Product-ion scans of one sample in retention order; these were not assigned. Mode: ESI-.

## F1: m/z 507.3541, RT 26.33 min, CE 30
59.014	100
54.757	44
258.124	42

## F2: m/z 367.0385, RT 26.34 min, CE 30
121.029	100
203.033	37
82.351	7
204.744	7

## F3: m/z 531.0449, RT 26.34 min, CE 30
203.033	100
141.017	49
121.030	35
158.976	25
136.984	18
100.933	17
276.134	16
88.038	16
59.014	15
529.342	15

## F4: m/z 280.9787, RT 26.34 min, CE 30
116.972	100
137.268	39
262.700	36
173.238	34
72.844	34
62.243	32
52.678	32
66.555	30

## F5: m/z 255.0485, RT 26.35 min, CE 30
173.046	100
70.944	29
59.927	27

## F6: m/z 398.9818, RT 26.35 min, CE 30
234.975	100
59.014	70
141.017	40
147.843	13
250.222	12

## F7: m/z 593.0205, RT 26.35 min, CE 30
141.017	100
265.008	62
183.005	50
347.012	27
100.934	15
223.021	13
504.024	7
448.422	6
176.956	6
547.193	6

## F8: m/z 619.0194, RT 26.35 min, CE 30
141.017	100
127.001	54
158.976	19
223.021	18
100.933	16
159.005	12
286.851	12

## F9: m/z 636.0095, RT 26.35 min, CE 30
143.991	100
100.934	20
141.017	16
225.994	11
92.037	10
158.975	9
287.945	9

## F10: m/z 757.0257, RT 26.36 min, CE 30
347.011	100
265.008	95
141.017	79
183.005	42
223.022	17
429.016	11
100.934	8
158.976	7
265.040	7

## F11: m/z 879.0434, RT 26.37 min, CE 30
141.017	100
305.024	44
223.020	39
387.027	19
100.934	13
158.976	8
511.362	7
266.926	7

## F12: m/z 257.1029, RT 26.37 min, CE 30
176.823	100

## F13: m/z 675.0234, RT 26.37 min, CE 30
141.017	100
265.008	90
183.005	62
347.010	60
223.021	14
158.975	7
100.934	5
101.002	5
226.777	4
302.910	4

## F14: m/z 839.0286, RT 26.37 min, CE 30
347.012	100
265.008	71
141.017	58
183.005	37
223.021	15
429.010	10
347.061	8
265.041	8
639.094	7
548.900	6

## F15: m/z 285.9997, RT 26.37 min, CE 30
59.014	100
229.534	56
87.675	49
52.212	45
111.981	44
234.634	44
63.233	41
72.866	40

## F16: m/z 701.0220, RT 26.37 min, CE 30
141.017	100
127.001	46
158.976	28
100.934	21
184.176	21

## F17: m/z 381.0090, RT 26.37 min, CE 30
217.003	100
59.014	16
98.902	10
361.320	10
262.880	10
276.932	9

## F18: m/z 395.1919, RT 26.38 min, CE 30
57.035	100
148.954	63
177.175	62
186.839	60

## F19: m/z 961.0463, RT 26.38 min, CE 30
141.017	100
305.022	69
223.022	46
162.148	35
182.010	33
158.047	32

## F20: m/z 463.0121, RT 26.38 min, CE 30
217.004	100
59.014	31
65.889	17
195.571	16

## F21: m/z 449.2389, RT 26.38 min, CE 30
203.035	100
121.030	56
141.017	29
143.072	24
58.085	24
67.053	19

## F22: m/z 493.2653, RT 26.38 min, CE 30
246.981	100
59.014	50
61.988	49
128.873	47
158.975	45
163.804	43

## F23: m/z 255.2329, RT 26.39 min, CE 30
255.233	100
173.046	3
172.958	1
87.009	1
154.947	1

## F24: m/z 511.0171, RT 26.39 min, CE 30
141.017	100
183.005	54
265.009	31
61.988	17
101.002	13
59.014	9
372.366	6
89.872	6
232.105	6

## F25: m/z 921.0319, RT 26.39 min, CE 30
347.014	100
100.934	83
265.008	74
757.889	68
462.693	67

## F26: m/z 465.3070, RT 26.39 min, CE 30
59.014	100
61.988	95
135.477	35
178.934	35

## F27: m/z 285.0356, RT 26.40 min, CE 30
121.030	100
59.014	62
203.033	30
116.016	20

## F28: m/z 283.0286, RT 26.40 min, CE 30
200.945	100
201.026	33
59.014	32
204.813	23
217.796	20
114.919	20

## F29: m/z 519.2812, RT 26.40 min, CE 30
100.933	100
190.950	66
61.988	54
69.101	54
81.011	53
179.959	49
80.990	46

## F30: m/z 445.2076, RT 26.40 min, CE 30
59.014	100
116.973	79
316.058	70
129.853	54

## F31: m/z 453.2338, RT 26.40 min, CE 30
82.576	100
340.582	87
53.625	81
56.874	74
82.206	74

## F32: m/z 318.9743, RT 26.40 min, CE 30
59.014	100
72.993	44
87.009	28
82.847	23
206.338	19
57.678	18

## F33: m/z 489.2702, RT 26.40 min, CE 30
158.976	100
243.014	90
245.024	87
81.099	82
168.191	81

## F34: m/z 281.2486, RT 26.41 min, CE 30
281.249	100
81.994	2
61.012	2
179.121	2

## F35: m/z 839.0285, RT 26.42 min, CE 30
430.987	100
306.997	73
141.017	64
348.986	59
512.988	54
266.983	48
100.934	32
183.005	22
584.053	20

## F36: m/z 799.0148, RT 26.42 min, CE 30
141.017	100
306.996	92
183.006	79
389.000	68
347.010	52
265.010	41
315.678	39

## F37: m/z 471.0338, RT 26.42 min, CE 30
143.992	100
61.988	81
59.014	36
168.354	23

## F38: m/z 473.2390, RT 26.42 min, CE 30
87.009	100
221.213	91
200.009	78
139.939	72

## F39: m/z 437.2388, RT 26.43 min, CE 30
61.988	100
209.382	56

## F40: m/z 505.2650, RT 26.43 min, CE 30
100.933	100
61.988	65
158.976	63
391.427	61
78.026	60
168.165	54

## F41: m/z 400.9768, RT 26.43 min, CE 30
59.014	100
154.995	37
386.451	31
235.187	26

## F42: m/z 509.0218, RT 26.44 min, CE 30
141.017	100
360.145	21
177.006	19
210.821	18

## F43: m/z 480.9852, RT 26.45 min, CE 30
234.978	100
61.988	72
297.027	65
302.284	63
331.769	59
297.071	53
54.944	53
263.735	51

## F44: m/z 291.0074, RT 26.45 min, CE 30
127.002	100
59.014	82
140.868	58
103.073	48

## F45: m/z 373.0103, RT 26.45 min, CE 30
59.014	100
127.002	67
141.018	32
69.103	30

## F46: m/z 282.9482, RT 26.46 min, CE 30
200.945	100
59.014	12
98.947	3

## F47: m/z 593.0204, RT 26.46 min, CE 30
141.017	100
183.006	46
265.008	46
100.934	32
557.019	24
182.061	20

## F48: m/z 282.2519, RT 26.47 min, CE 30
200.945	100
282.252	58
59.014	8

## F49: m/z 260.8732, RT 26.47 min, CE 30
260.875	100
59.014	65
87.009	27
200.946	20
164.121	18

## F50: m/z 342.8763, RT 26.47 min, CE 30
260.873	100
59.014	22
197.004	14
57.999	13
300.113	11

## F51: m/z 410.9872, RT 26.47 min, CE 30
246.981	100
69.538	19
114.071	17
65.645	15

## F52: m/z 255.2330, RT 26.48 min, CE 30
255.233	100
172.958	1
154.947	1
238.869	1
173.045	1
239.869	1
87.009	1

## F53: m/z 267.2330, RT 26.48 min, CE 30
267.232	100
234.873	13
217.220	7
217.254	7

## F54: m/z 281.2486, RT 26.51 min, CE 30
281.249	100
116.973	1

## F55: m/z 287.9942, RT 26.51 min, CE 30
59.014	100
276.109	15
227.974	13
227.757	13

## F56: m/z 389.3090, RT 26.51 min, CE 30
59.014	100
143.992	33
133.859	20
240.945	18
345.177	17
368.917	17

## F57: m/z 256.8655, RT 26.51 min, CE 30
256.866	100
238.856	39
59.014	37
240.870	37
153.093	31
213.114	30
87.009	29
157.028	26
54.932	25
83.050	24

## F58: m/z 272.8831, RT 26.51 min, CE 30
240.872	100
116.929	88
59.014	65
272.886	53
213.076	47
87.009	29
77.905	22

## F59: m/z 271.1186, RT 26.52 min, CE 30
238.871	100
271.120	90
239.870	81
59.014	44
183.107	39

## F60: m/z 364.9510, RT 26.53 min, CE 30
200.945	100
201.025	51
282.948	23
61.988	9
59.014	7
141.017	3
118.969	2

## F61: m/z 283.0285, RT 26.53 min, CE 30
200.945	100
201.025	69
59.014	22
243.996	7

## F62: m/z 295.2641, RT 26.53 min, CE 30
295.265	100
127.855	17
203.329	15
133.354	15
111.420	15
107.139	14
67.825	14

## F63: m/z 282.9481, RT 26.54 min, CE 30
200.945	100
201.025	76
59.014	22
99.045	4
83.050	4
57.034	3
119.035	3
201.076	3
97.065	2
239.165	2

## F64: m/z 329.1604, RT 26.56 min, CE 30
59.014	100
87.009	82
329.163	75
309.823	44

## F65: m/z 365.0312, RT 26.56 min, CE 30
200.944	100
201.025	59
282.949	23
338.016	10
50.038	10
63.075	9

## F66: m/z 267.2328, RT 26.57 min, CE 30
267.233	100
234.873	10
86.105	10
262.232	9
50.988	7

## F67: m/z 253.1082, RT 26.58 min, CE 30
209.155	100
154.756	72
71.308	68
73.758	66
59.526	65
53.734	62

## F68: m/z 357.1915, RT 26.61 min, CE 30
59.014	100
357.187	74
143.071	70
87.009	62
51.989	60
288.831	56
87.948	54

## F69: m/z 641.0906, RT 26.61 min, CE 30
173.026	100
158.976	81
94.997	81
331.959	57
218.094	52
72.077	52
100.934	52

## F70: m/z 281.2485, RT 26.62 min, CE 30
281.249	100
116.972	1

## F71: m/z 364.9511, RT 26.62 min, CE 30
200.944	100
201.025	93
282.950	19
86.932	18
61.988	18
168.935	16
98.908	15
68.908	15
60.034	15

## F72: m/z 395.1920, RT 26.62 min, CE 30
85.284	100
55.010	91
374.167	91
57.872	88

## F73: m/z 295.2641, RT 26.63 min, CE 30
295.265	100
135.995	14
225.891	13

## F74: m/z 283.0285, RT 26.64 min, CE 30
201.025	100
200.945	92
59.014	22
119.852	15
101.889	13
52.934	12
180.942	12

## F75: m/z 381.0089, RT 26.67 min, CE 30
217.003	100
61.988	21
264.241	12
97.896	11

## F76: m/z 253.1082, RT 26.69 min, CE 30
209.157	100
231.889	83
55.031	66

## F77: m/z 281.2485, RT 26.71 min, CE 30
281.249	100
116.972	1
87.009	1

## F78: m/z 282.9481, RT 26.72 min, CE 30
201.026	100
200.946	61
59.014	46

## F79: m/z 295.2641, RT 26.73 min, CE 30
295.264	100
270.724	12
95.578	11
87.009	10
262.656	10
172.259	10
50.710	9

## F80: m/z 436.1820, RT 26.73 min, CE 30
61.988	100
87.687	33
213.470	30
105.575	28
177.748	28
55.049	27
71.781	27
163.154	25

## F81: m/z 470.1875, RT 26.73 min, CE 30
61.988	100
316.372	24
296.879	22
282.719	20

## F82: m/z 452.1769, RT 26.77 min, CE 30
61.988	100
53.255	30
213.542	28
130.792	28
91.520	26
87.497	26

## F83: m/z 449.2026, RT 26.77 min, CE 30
61.988	100
142.572	98
239.960	87
362.584	77
72.588	75
207.739	75
55.631	74

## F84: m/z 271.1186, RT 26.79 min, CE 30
271.120	100
183.103	46
87.009	39
104.910	37
74.089	36
111.975	32

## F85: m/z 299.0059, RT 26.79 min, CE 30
217.003	100
59.014	24
87.009	22

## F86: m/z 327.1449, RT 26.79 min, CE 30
59.014	100
78.908	74
327.147	67
176.858	60
216.096	60
168.988	56

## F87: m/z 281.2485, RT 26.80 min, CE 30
281.249	100
281.184	1
281.330	1
281.141	1
281.312	1

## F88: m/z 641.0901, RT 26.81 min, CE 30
158.975	100
71.352	66
100.934	65
126.620	61

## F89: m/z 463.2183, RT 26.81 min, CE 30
217.005	100
61.988	45
57.035	35
55.112	33
154.459	31
64.777	31
52.432	31
109.493	31
192.482	30
97.692	29

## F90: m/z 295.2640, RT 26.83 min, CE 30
295.266	100
212.903	17
50.929	15
145.055	14

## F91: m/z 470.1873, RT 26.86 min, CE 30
61.988	100
74.650	23
63.403	21
53.755	21
116.042	21
154.228	19

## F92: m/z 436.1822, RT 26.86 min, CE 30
61.988	100
151.186	20
297.552	18
143.807	18
166.430	18

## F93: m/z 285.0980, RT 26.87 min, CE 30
59.014	100
57.034	60

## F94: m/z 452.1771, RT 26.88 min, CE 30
61.988	100
154.758	26
239.376	26
368.193	24
60.268	23
82.918	22
113.801	21

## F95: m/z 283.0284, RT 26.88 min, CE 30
201.026	100
59.014	45
200.946	26
201.081	22
122.956	20
124.946	18
244.965	18

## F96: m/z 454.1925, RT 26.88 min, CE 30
61.988	100
102.554	34
55.340	32
75.474	31
66.353	30
73.476	30

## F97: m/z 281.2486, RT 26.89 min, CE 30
281.249	100
281.183	1
281.331	1
281.141	1

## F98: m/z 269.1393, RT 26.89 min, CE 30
233.054	100

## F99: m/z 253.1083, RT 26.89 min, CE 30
209.155	100
54.958	43
195.213	35

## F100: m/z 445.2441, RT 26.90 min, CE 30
59.014	100
445.238	53
109.981	46
105.923	45
77.036	43
232.178	42
113.061	42

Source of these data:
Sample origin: Caenorhabditis elegans
Instrument: Thermo Orbitrap ID-X Tribrid
Study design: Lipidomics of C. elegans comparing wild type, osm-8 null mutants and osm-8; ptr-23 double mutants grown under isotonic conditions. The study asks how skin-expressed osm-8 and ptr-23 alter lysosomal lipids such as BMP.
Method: negative mode lipidomics, C18
Material: whole worms (day 1 adults)
Time: day 1 adult
Medium: NGM plates with OP50, 51 mM NaCl
Genotype: osm-8(dr170) mutant
Data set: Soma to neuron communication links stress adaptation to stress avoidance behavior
